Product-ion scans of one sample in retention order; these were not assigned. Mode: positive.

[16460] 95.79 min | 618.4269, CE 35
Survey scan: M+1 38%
602.4781|19, 601.4028|83, 584.3166|17, 583.3746|100, 561.2560|32, 415.4445|16, 271.2475|16, 256.2440|16, 234.0935|17, 221.1314|22

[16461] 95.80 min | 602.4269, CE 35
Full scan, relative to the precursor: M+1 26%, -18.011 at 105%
584.5231|73, 583.5013|100, 565.3668|29, 558.4846|10, 543.4925|11, 509.5338|13, 491.3018|10, 393.4832|10, 367.4434|10, 221.1674|13

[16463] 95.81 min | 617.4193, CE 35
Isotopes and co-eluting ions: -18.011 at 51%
599.5198|100, 598.5855|28, 581.4984|15, 559.0833|9, 431.4661|23, 409.3043|8, 391.3116|9, 364.3134|8, 223.2499|7, 221.1441|10

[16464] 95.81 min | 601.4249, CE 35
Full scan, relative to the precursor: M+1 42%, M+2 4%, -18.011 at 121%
584.4868|40, 583.4749|100, 565.5638|18, 543.5422|10, 527.5920|10, 509.5940|12, 411.2438|15, 378.9559|9, 287.2798|11, 222.2114|10

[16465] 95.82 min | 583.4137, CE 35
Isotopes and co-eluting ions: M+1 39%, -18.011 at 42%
566.5223|45, 565.4937|100, 547.6165|11, 509.5156|7, 492.3986|8, 491.4120|24, 375.3872|11, 343.3609|11, 275.1758|8, 220.9340|9

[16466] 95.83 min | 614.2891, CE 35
597.4741|19, 596.4780|52, 595.4056|100, 569.6834|8, 568.3195|11, 567.5915|14, 553.4943|11, 526.5639|10, 367.2313|10, 325.2315|10

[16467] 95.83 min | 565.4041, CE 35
547.4376|39, 546.5318|6, 505.3312|8, 491.4204|5, 473.4538|8, 433.1559|46, 407.4592|5, 397.3091|5, 271.1658|100, 253.0907|7

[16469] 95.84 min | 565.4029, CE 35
547.5668|31, 546.7170|15, 529.4079|9, 519.4327|7, 505.3237|6, 473.5233|10, 433.1903|48, 357.3105|8, 271.1512|100, 253.0721|7

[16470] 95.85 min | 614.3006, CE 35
597.5610|16, 596.5598|45, 595.4521|100, 579.0180|9, 577.4684|10, 553.2410|12, 525.4681|9, 509.3804|10, 337.2850|13, 267.2152|8

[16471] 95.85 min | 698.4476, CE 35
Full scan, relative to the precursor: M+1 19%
681.5511|14, 680.7803|50, 679.5528|100, 662.5308|13, 584.3538|13, 564.2411|18, 474.2152|13, 453.3738|15, 425.4638|13, 331.1741|13

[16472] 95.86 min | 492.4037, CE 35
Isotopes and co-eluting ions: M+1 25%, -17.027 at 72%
475.2500|100, 474.3578|74, 457.4496|34, 450.4490|7, 447.2849|6, 443.0997|7, 432.1709|5, 392.3254|5, 297.2970|5, 292.7241|5

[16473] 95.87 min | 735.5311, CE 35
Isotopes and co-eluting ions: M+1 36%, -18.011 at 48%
717.5953|100, 716.5068|9, 689.6909|14, 581.5547|21, 537.4622|12, 527.5650|20, 526.4711|15, 507.1070|11, 421.3785|9, 367.3707|9

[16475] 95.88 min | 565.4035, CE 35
547.4426|29, 546.7286|10, 507.4767|8, 473.4624|9, 433.1658|38, 402.9728|6, 397.3220|5, 271.1630|100, 221.0652|7, 209.0890|6

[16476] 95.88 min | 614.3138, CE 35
597.4379|19, 596.4752|63, 595.5114|100, 582.9073|14, 581.5052|12, 577.4387|19, 568.9841|21, 567.5421|23, 429.2910|15, 415.2764|11

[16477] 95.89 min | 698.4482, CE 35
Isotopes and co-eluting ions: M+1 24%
681.5542|32, 680.4760|100, 679.5539|69, 663.5484|22, 644.9655|19, 629.8279|25, 624.6705|31, 602.6224|20, 349.3915|17, 331.2966|42

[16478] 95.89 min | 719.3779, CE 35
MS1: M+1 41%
701.5597|47, 700.6561|66, 674.7396|11, 626.6517|15, 584.5345|14, 529.2485|11, 519.5700|100, 494.3180|11, 492.3925|24, 441.3457|38

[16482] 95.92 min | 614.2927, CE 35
597.3962|31, 596.3955|64, 595.4720|100, 586.5549|9, 582.5425|9, 577.5305|11, 567.5930|29, 519.5389|11, 485.2756|10, 307.2608|13

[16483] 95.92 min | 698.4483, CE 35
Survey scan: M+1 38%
680.5893|71, 679.4431|100, 666.4470|56, 662.4719|28, 652.6406|34, 651.8685|26, 639.6871|32, 638.5027|49, 637.6332|33, 543.4813|32

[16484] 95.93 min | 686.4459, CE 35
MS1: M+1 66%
668.6560|100, 667.7264|42, 658.3322|25, 641.9405|42, 626.5186|44, 625.7275|21, 618.7549|34, 441.0624|24, 418.4554|22, 259.0194|20

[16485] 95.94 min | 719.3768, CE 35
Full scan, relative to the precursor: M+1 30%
701.6306|39, 700.5566|100, 687.4758|12, 673.5095|15, 584.3876|21, 538.4985|20, 519.4581|74, 441.2528|20, 408.7263|13, 349.3677|13

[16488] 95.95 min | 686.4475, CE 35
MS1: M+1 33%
669.5005|19, 668.6897|100, 667.6136|45, 643.7828|29, 641.4472|20, 633.4749|25, 629.2579|33, 627.9691|35, 599.1290|36, 363.1672|24

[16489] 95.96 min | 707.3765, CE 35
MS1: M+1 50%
689.5664|100, 688.7739|90, 675.4736|29, 663.4123|39, 649.5202|57, 647.5381|72, 633.7572|20, 565.5522|31, 505.4930|32, 427.1824|25

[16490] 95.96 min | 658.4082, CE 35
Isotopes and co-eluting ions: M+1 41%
640.5764|21, 639.5226|18, 600.4855|58, 599.4156|100, 582.4611|6, 581.4863|6, 566.4587|12, 565.4672|25, 552.3625|10, 551.4432|13

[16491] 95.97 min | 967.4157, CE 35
951.3307|38, 949.8017|83, 948.9799|100, 934.5605|37, 923.7267|49, 807.1888|41, 698.6241|40, 696.8622|38, 536.2463|40, 529.7444|33

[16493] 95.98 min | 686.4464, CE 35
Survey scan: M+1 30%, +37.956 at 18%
670.7685|36, 669.6617|33, 668.5901|81, 667.9222|100, 655.5494|76, 642.7654|37, 627.6008|39, 626.8449|33, 625.4355|43, 525.6152|49

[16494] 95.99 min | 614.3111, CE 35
597.4400|25, 596.3807|66, 595.4051|100, 577.4044|12, 570.3338|12, 568.6645|14, 567.6658|12, 521.4786|16, 447.3231|13, 289.3080|11

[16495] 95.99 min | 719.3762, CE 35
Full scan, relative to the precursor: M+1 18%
701.6375|44, 700.7630|70, 682.6770|16, 661.5330|16, 584.3850|50, 549.5018|16, 547.4008|17, 545.2469|17, 519.4658|100, 441.2249|29

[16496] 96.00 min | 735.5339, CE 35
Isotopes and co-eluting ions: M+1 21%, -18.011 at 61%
717.5870|100, 716.2682|7, 699.5589|15, 691.7009|7, 631.5372|7, 606.5297|7, 559.4289|6, 491.5474|6, 287.1351|6, 263.1893|7

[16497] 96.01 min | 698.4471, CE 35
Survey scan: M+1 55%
681.5991|87, 680.8420|66, 641.5806|35, 587.5454|65, 573.2576|100, 527.3936|22, 515.4492|48, 461.1524|24, 389.4097|29, 333.2947|22

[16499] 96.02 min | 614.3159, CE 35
597.4051|40, 596.5685|83, 595.4102|100, 569.9708|14, 568.5861|17, 567.6225|23, 555.5754|19, 553.5031|21, 539.4437|19, 525.3100|16

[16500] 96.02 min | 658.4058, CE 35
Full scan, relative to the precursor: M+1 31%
640.5645|18, 639.5060|18, 600.4988|48, 599.4897|100, 566.5725|6, 565.5209|17, 552.4662|6, 551.4029|16, 507.5173|7, 493.4055|9

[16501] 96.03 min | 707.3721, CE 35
689.5785|100, 688.6774|99, 662.7686|44, 661.5309|34, 647.4912|34, 507.3879|34, 463.4240|33, 429.1959|60, 427.3801|40, 363.3030|27

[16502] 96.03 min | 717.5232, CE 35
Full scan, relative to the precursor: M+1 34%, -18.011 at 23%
700.4306|27, 699.5340|100, 698.6446|40, 659.5930|30, 591.4815|49, 583.6352|26, 545.5269|70, 492.3370|49, 491.3538|79, 467.3624|40

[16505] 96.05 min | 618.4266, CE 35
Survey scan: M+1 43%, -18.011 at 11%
600.4944|52, 599.4774|100, 582.5844|40, 581.7108|23, 431.3683|18, 391.4493|9, 233.2222|9, 225.1622|14, 221.0974|10, 181.0901|10

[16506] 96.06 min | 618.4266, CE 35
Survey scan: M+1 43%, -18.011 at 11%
601.5684|33, 600.4736|92, 582.4371|100, 490.4001|35, 414.4832|26, 383.4020|25, 255.2329|23, 233.1498|29, 225.1174|25, 221.2051|33

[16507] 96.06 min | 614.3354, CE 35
597.3201|24, 596.5214|38, 595.5351|100, 581.4642|10, 567.5439|10, 555.5817|10, 551.7088|9, 539.4857|12, 429.3832|9, 415.3334|9

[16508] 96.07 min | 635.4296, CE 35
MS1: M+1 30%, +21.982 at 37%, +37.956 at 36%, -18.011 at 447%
618.3060|9, 617.3990|100, 616.5090|54, 599.7455|8, 598.5333|13, 577.5919|14, 575.2025|11, 481.4562|8, 387.3514|9, 298.8956|9

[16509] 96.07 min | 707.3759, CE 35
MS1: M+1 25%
689.5102|100, 688.4682|57, 663.7281|18, 661.5052|19, 535.3629|37, 523.3686|33, 492.7476|20, 428.9538|17, 394.3160|18, 389.3864|20

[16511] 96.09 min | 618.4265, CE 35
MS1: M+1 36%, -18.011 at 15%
600.4538|71, 599.5253|100, 582.4514|72, 581.4738|21, 567.4578|17, 490.5157|16, 431.3961|19, 383.3357|15, 225.0781|17, 221.1819|16

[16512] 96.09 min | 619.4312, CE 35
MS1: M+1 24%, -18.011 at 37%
601.5107|37, 600.4726|99, 583.5934|25, 582.3872|100, 490.3976|21, 414.4924|28, 383.2258|27, 255.1396|31, 233.1392|34, 225.1945|24

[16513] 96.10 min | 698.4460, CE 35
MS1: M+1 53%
681.5474|88, 667.8103|18, 653.5291|15, 645.4952|25, 639.6481|20, 587.5526|55, 573.5236|100, 501.5315|46, 389.4652|24, 329.2383|21

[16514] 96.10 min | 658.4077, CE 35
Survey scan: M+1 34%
640.5806|26, 639.6215|20, 600.5141|52, 599.4839|100, 566.4922|18, 565.4789|22, 552.5646|6, 551.3794|10, 494.5274|7, 493.3901|10

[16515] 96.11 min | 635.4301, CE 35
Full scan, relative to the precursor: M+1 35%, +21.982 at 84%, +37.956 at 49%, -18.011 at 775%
617.4883|82, 616.6770|100, 598.6410|14, 589.6695|21, 577.4164|12, 575.6009|11, 574.9277|24, 493.3321|10, 483.3448|10, 370.2177|10

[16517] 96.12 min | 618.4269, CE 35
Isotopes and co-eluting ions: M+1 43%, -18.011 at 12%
600.5231|43, 599.4902|100, 582.6059|31, 581.5930|17, 525.4288|9, 431.3640|26, 287.2789|10, 285.1282|9, 225.1939|13, 221.1377|13

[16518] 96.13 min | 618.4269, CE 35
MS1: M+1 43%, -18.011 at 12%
601.4424|30, 600.4640|100, 582.4302|86, 490.3621|29, 414.2936|19, 383.3281|22, 255.2405|18, 233.1787|17, 225.1856|20, 221.0819|29

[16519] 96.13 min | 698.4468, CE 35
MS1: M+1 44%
681.6091|72, 680.9844|41, 667.3863|26, 653.5158|30, 645.5377|33, 587.4947|39, 573.6344|100, 536.4061|27, 515.3985|34, 501.5746|42

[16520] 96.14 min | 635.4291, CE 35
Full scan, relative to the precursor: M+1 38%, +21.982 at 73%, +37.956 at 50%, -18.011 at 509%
618.4064|14, 617.4742|100, 616.5085|76, 603.2743|12, 590.6815|13, 589.4620|22, 576.3581|11, 575.5336|18, 549.3477|16, 493.4861|13

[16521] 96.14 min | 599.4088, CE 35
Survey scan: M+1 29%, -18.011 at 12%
583.5477|76, 582.5400|100, 565.4026|19, 564.4781|14, 555.1923|14, 509.3228|12, 508.3207|42, 443.1405|10, 411.3423|19, 221.1992|19

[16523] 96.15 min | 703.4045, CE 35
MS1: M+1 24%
685.5126|6, 684.7006|4, 591.5308|2, 519.3901|74, 491.4361|17, 453.2775|9, 425.2130|100

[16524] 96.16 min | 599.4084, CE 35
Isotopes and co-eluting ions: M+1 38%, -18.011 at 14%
583.4371|92, 582.5290|100, 565.4426|28, 564.4648|19, 543.8196|13, 508.5096|37, 432.3374|13, 420.4671|14, 411.3250|15, 221.1889|29

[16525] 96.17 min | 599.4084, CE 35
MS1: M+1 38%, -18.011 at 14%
582.5218|49, 581.5155|100, 564.4825|13, 563.4892|15, 508.4828|17, 507.3668|63, 419.4628|12, 391.3970|19, 365.2919|15, 221.1195|30

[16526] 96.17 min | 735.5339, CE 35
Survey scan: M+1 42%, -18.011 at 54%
717.5858|100, 716.8742|27, 689.4482|11, 677.4510|20, 600.4138|13, 579.3510|12, 563.4112|15, 537.4222|19, 527.6750|11, 525.3660|12

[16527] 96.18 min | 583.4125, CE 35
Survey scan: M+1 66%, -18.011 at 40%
565.4667|100, 564.6060|39, 547.4698|14, 546.5353|13, 539.4087|15, 523.4393|11, 509.3411|25, 491.5098|53, 425.4714|13, 297.2721|11

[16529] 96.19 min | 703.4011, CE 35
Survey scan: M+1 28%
685.4987|7, 684.6082|5, 591.4836|3, 541.4378|2, 519.3707|73, 491.4537|18, 453.2447|6, 425.2482|100, 335.2336|2

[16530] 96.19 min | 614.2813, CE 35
597.4434|13, 596.5800|51, 595.4907|100, 578.4500|15, 568.4857|16, 567.4806|19, 553.3640|18, 539.1174|12, 427.4633|14, 377.2748|11

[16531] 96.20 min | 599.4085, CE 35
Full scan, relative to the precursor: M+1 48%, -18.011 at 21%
582.4733|54, 581.5330|100, 563.5259|19, 508.5139|15, 507.4171|67, 441.3145|11, 391.3178|22, 299.3024|11, 233.1452|12, 221.1541|36

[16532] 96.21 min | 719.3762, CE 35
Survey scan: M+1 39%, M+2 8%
702.5037|33, 701.4076|52, 684.6790|16, 673.6096|25, 619.4968|19, 603.9864|15, 593.4575|19, 535.3583|21, 519.4214|56, 441.2435|100

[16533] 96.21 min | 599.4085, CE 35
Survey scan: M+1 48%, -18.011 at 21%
583.5107|58, 582.5426|100, 565.5025|10, 564.3465|16, 509.4999|16, 508.4762|37, 507.7104|14, 498.5274|8, 411.3089|12, 221.1731|21

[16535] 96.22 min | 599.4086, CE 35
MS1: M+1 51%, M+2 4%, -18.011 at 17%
581.4981|100, 580.6650|25, 563.3092|16, 541.4453|8, 507.5345|48, 419.3334|10, 391.3004|15, 233.0394|9, 221.0947|32, 209.1029|9

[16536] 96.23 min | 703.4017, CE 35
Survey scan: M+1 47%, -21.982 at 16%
685.3354|5, 684.4333|2, 519.4727|78, 491.3791|15, 453.3721|4, 425.2318|100, 391.3833|2

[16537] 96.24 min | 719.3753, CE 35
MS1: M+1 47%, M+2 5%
702.6319|33, 701.4942|48, 661.5349|12, 619.4759|12, 607.5452|11, 563.5627|12, 535.4256|24, 519.3235|71, 491.1528|12, 441.3145|100

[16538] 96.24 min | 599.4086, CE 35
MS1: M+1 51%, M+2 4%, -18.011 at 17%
582.5627|43, 581.5445|100, 563.5376|13, 508.5280|16, 507.4651|58, 419.4388|10, 391.3243|13, 365.3151|10, 299.3063|10, 221.0764|31

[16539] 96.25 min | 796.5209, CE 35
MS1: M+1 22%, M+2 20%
779.1212|26, 778.1461|99, 738.7563|99, 737.7336|100, 736.8078|42, 613.6031|24, 547.4577|42, 511.6707|26, 374.9743|32, 283.2209|24

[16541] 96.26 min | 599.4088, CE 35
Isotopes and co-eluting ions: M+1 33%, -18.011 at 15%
581.5217|100, 580.7100|36, 563.5082|29, 525.4758|13, 507.5080|51, 419.3174|9, 409.3678|11, 377.3633|15, 287.2369|10, 221.1103|28

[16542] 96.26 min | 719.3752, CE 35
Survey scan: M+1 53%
701.6653|52, 687.3953|8, 673.5848|11, 661.6370|11, 619.4872|7, 535.6958|22, 519.4369|41, 493.5566|9, 442.3506|11, 441.2672|100

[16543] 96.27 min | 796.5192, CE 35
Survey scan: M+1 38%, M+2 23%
778.4835|71, 777.4677|20, 739.9930|14, 739.0901|28, 737.5742|100, 634.5012|14, 563.3320|13, 506.5659|14, 491.3527|40, 329.2305|16

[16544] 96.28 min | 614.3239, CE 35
597.3842|22, 596.4736|69, 595.4739|100, 578.5193|18, 577.4948|21, 569.7768|14, 568.5189|17, 567.6115|14, 555.4225|14, 539.4944|13

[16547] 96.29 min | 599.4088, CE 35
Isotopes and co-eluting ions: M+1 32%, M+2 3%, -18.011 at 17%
581.4998|100, 580.6438|24, 563.3619|19, 525.4321|11, 507.3987|71, 391.3524|15, 377.3830|11, 365.4368|14, 299.3177|13, 221.1380|36

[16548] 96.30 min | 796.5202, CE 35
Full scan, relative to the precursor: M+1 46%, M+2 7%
779.4166|100, 778.2534|95, 739.7030|34, 738.6817|83, 737.7398|72, 736.6904|31, 613.8046|32, 547.2331|51, 491.2407|36, 392.2698|31

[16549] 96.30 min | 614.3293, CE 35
597.4009|45, 596.4365|51, 595.4973|100, 577.5722|14, 569.9332|13, 567.5761|40, 486.3004|15, 479.2598|12, 431.4879|13, 307.2969|17

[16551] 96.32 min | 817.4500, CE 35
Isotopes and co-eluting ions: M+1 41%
799.4631|72, 798.5107|100, 771.7142|25, 731.4958|41, 730.4011|28, 565.3873|30, 539.4360|23, 507.3040|19, 492.5461|22, 491.4352|20

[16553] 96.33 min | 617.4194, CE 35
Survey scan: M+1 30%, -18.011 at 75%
599.5580|100, 598.4969|40, 581.4695|25, 559.5805|17, 525.4639|9, 431.3586|23, 355.3538|10, 287.3596|8, 225.1366|9, 221.1310|17

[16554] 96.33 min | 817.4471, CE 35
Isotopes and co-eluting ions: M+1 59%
799.6921|73, 798.5696|100, 772.9904|30, 730.8054|76, 567.3212|31, 565.4908|46, 507.2272|50, 492.3569|30, 491.4363|34, 347.2341|34

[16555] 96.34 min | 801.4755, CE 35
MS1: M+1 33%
783.5700|9, 715.5123|25, 703.5711|4, 689.6572|4, 636.6941|5, 551.3791|33, 523.5446|4, 519.4378|5, 491.4503|100, 333.2389|14

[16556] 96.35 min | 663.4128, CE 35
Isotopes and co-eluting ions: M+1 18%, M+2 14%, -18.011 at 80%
645.5458|57, 644.7142|52, 616.4330|13, 607.3747|100, 603.4037|21, 551.2798|68, 529.5507|35, 497.5136|22, 491.3650|15, 437.4050|18

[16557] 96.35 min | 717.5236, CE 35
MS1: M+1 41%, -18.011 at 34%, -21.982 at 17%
699.3533|100, 698.6359|60, 591.5972|60, 588.8785|50, 567.4267|57, 545.4683|99, 523.8342|85, 519.3458|44, 491.4901|59, 349.3026|51

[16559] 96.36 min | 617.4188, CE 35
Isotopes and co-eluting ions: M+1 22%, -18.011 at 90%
599.5461|100, 598.6561|49, 581.6804|10, 580.8433|11, 559.4410|10, 541.5378|9, 431.4711|18, 391.4639|11, 221.0460|13, 209.1467|11

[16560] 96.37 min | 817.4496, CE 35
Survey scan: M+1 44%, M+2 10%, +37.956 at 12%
799.6310|76, 798.5266|100, 731.4120|46, 730.2631|24, 693.5461|22, 567.3519|25, 538.7800|29, 507.3915|26, 492.5096|34, 491.4536|23

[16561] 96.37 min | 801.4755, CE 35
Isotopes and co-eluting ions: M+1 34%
783.5618|6, 731.4907|4, 715.5645|35, 637.5449|4, 636.6836|5, 551.5088|42, 523.4157|10, 519.4957|5, 491.3708|100, 333.3656|10

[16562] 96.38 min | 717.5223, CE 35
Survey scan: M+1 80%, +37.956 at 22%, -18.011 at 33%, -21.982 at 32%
699.6965|100, 698.9293|92, 657.2526|30, 591.3096|33, 589.6141|31, 545.5244|30, 515.3196|31, 503.5260|28, 495.4818|32, 361.3010|23

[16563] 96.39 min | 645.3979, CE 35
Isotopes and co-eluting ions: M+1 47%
627.4894|82, 626.5525|33, 609.5012|34, 599.5386|11, 461.4446|19, 460.3481|21, 459.2536|100, 443.4236|13, 415.3402|10, 369.3934|21

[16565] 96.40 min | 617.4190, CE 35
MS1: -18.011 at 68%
599.5038|100, 598.5563|28, 581.5768|10, 559.3566|22, 557.7437|7, 515.5408|7, 431.3945|20, 409.3135|6, 377.3692|6, 221.1330|12

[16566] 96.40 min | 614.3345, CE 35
597.2958|23, 596.4290|42, 595.4459|100, 568.4205|16, 567.4178|24, 553.5032|15, 539.4085|11, 415.3713|10, 331.1784|10, 289.1453|10

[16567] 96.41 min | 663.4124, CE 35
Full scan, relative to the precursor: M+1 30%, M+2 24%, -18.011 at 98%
645.5010|36, 644.8053|11, 607.2933|100, 605.1510|9, 603.4726|7, 551.3029|44, 529.4229|13, 491.3165|9, 458.9629|6, 385.2599|7

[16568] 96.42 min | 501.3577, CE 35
483.4057|100, 465.4397|12, 447.4700|10, 445.5278|12, 443.3614|14, 427.4149|30, 409.4325|86, 403.3414|12, 391.3990|32, 351.1616|12

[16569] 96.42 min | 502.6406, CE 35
485.2776|45, 484.4336|100, 466.5020|9, 456.2944|9, 444.3797|9, 428.5075|14, 410.4655|55, 392.4316|20, 374.3852|7, 335.2366|7

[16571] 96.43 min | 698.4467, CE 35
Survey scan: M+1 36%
681.4628|28, 680.4053|100, 679.6116|75, 654.3522|39, 643.9543|22, 607.7079|24, 573.5777|31, 527.5363|19, 487.0323|21, 422.1738|21

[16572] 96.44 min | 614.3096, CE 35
597.6331|24, 596.4793|77, 595.4498|100, 578.0071|12, 569.5526|14, 568.4920|17, 567.6146|19, 539.4464|12, 521.2731|10, 463.2744|17

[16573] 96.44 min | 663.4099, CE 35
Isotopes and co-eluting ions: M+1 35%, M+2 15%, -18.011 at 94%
645.6203|35, 644.8627|14, 635.4593|9, 617.3401|17, 607.3273|100, 604.8921|14, 601.3985|10, 551.4354|50, 529.4323|13, 495.4741|24

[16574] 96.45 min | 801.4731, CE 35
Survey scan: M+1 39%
783.6397|5, 715.4713|33, 675.5388|4, 636.6346|4, 551.4477|36, 523.4937|12, 519.5165|9, 491.3503|100, 465.4062|5, 333.3019|10

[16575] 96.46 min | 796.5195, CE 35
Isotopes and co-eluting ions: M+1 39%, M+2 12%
779.4268|100, 753.4631|17, 737.3528|21, 680.2318|15, 653.6109|15, 617.6608|22, 547.3536|43, 505.3573|16, 491.4627|65, 329.2210|35

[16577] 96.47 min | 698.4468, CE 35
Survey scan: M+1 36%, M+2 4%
680.6350|100, 679.6089|100, 662.3919|68, 661.2767|31, 654.4594|30, 611.6628|28, 551.9205|35, 439.5106|31, 425.3290|36, 335.1478|32

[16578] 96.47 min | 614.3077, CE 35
597.5077|16, 596.5295|64, 595.4634|100, 569.5495|13, 568.6161|21, 555.6006|27, 554.5591|17, 553.6284|28, 307.1853|18, 295.1795|17

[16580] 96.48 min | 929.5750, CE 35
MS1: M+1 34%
911.7552|33, 910.9714|28, 892.8998|14, 885.6529|22, 884.6363|100, 883.5442|28, 789.3495|14, 781.6694|18, 763.7009|16, 760.3533|16

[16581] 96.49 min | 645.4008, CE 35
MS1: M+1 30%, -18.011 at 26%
627.3784|100, 626.3862|27, 609.5231|30, 599.5071|11, 461.3949|10, 460.2574|18, 459.2562|98, 443.3195|12, 371.1054|8, 369.3896|11

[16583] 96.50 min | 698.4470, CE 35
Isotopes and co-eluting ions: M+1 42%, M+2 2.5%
680.5297|43, 679.6783|100, 668.8854|20, 663.5776|26, 642.4860|23, 638.7062|33, 627.6332|22, 594.3060|21, 539.3845|24, 501.4490|48

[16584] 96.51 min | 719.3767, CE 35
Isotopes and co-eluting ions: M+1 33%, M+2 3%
701.6135|71, 700.5165|89, 584.3798|23, 583.5549|16, 581.5413|23, 557.7628|21, 555.2940|15, 519.3516|32, 441.3256|100, 285.2626|16

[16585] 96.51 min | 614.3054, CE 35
597.3716|12, 596.5380|60, 595.4273|100, 569.2337|16, 567.5660|11, 553.2979|17, 539.4131|10, 463.4480|17, 415.3895|21, 363.0908|9

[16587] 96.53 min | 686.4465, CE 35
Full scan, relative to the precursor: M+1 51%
668.6815|100, 667.4779|72, 626.0687|18, 612.3925|19, 493.6832|16, 464.3173|16, 409.4912|19, 389.3055|20, 355.3279|15, 303.3051|18

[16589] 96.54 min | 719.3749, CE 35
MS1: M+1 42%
701.5859|59, 700.6534|94, 659.5714|19, 584.5577|50, 583.6520|30, 563.6429|20, 546.5887|20, 535.4361|28, 519.5317|26, 441.2263|100

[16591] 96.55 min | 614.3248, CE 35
596.5023|44, 595.4550|100, 583.4092|13, 569.3279|11, 567.8890|8, 555.5882|11, 553.4965|11, 498.1980|8, 479.1824|12, 415.1656|16

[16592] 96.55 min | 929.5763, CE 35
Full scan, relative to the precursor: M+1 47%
911.6121|63, 910.5009|29, 900.8099|13, 893.4922|18, 885.6234|40, 884.6639|100, 883.4312|19, 855.8192|20, 852.8167|12, 798.5755|12

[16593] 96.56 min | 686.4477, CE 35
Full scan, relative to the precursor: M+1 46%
668.6902|82, 667.8052|100, 649.9533|35, 642.7195|43, 626.5266|19, 625.5903|25, 605.6744|19, 463.5365|17, 408.3417|24, 360.2001|17

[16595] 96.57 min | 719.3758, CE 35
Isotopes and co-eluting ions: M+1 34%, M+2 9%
701.4914|48, 700.5615|76, 682.9899|13, 661.0425|14, 606.4730|16, 584.3696|94, 547.5959|17, 535.3469|18, 441.3500|100, 349.3114|15

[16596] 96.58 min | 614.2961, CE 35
597.4481|25, 596.4968|48, 595.4312|100, 577.4663|16, 568.4071|16, 567.6603|17, 553.2720|21, 503.3773|12, 415.2519|12, 326.2173|10

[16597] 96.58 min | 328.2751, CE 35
310.2490|100, 309.2705|65, 250.2873|7, 249.1273|6, 227.2540|7, 214.2443|6, 213.1495|6, 143.0798|4, 128.9793|7, 96.9122|5

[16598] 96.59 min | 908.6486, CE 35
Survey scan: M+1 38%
891.4451|100, 890.4155|31, 862.7714|8, 849.6065|16, 848.8054|16, 847.5253|9, 744.4829|8, 723.6664|10, 683.5335|7, 520.8047|8

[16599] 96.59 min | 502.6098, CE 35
485.3760|33, 484.3646|100, 466.3712|14, 459.4080|7, 444.4542|11, 442.3023|7, 410.4027|31, 374.2171|7, 351.1548|7, 336.2805|11

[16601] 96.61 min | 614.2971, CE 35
597.4249|22, 596.4421|38, 595.4669|100, 582.4402|13, 581.4206|12, 570.7217|14, 569.6291|17, 442.1417|14, 415.4220|26, 409.0386|12

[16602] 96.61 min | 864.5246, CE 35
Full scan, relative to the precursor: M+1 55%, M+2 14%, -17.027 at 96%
847.5679|100, 846.2363|75, 845.4387|34, 832.6509|16, 831.6223|56, 803.8312|15, 743.3516|17, 703.4880|16, 567.5051|16, 397.4455|16

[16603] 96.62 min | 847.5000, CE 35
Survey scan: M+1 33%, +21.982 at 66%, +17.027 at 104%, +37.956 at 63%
829.5461|33, 828.7899|32, 815.6183|100, 703.4465|11, 673.5624|15, 562.3197|14, 553.4962|14, 551.3762|16, 539.1831|12, 491.4974|14

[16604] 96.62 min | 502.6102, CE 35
485.4823|35, 484.4198|100, 473.8692|12, 458.3151|11, 451.8168|13, 443.4215|11, 428.4448|15, 410.3737|46, 407.2238|13, 389.4510|12

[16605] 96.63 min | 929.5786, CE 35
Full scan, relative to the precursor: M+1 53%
911.6846|25, 910.5534|32, 885.6744|44, 884.5187|100, 841.4648|10, 781.4056|22, 773.3884|18, 617.5822|32, 600.3061|10, 538.9163|9

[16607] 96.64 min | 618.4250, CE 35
600.4819|41, 599.4966|100, 582.4902|16, 581.5312|17, 559.6559|7, 431.4428|14, 287.1483|8, 225.2491|11, 221.0236|12, 209.1487|8

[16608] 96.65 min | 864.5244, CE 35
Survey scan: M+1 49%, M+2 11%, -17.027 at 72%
847.5370|100, 846.5941|50, 845.6274|54, 832.5063|27, 831.5193|45, 732.2165|15, 713.3929|16, 679.3376|23, 508.9145|14, 457.4070|15

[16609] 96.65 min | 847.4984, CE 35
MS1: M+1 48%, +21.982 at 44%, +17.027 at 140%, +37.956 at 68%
829.6450|65, 828.6241|54, 815.7076|100, 815.1013|20, 811.6463|19, 801.2383|17, 786.7155|16, 639.2524|16, 597.5974|15, 312.7096|20

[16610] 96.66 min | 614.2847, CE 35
597.3958|20, 596.3840|34, 595.4133|100, 583.5587|16, 581.5789|14, 568.5031|11, 567.7029|24, 539.4405|13, 463.4525|14, 414.9457|20

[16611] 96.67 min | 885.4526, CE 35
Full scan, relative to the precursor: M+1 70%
867.4282|26, 866.6827|28, 841.6934|21, 813.5209|12, 773.2410|13, 756.8152|12, 721.4304|100, 699.4728|13, 573.5266|17, 557.5411|26

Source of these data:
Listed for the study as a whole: Petroselinum crispum, blank sample
Acquired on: LTQ-FT (Thermo Fisher Scientific)
Sample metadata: tissue: shoot; cultivar: Paramount; organism: Petroselinum crispum; treatment: cultivation shelf grown
Title: LC-MS analysis of parsley
Repository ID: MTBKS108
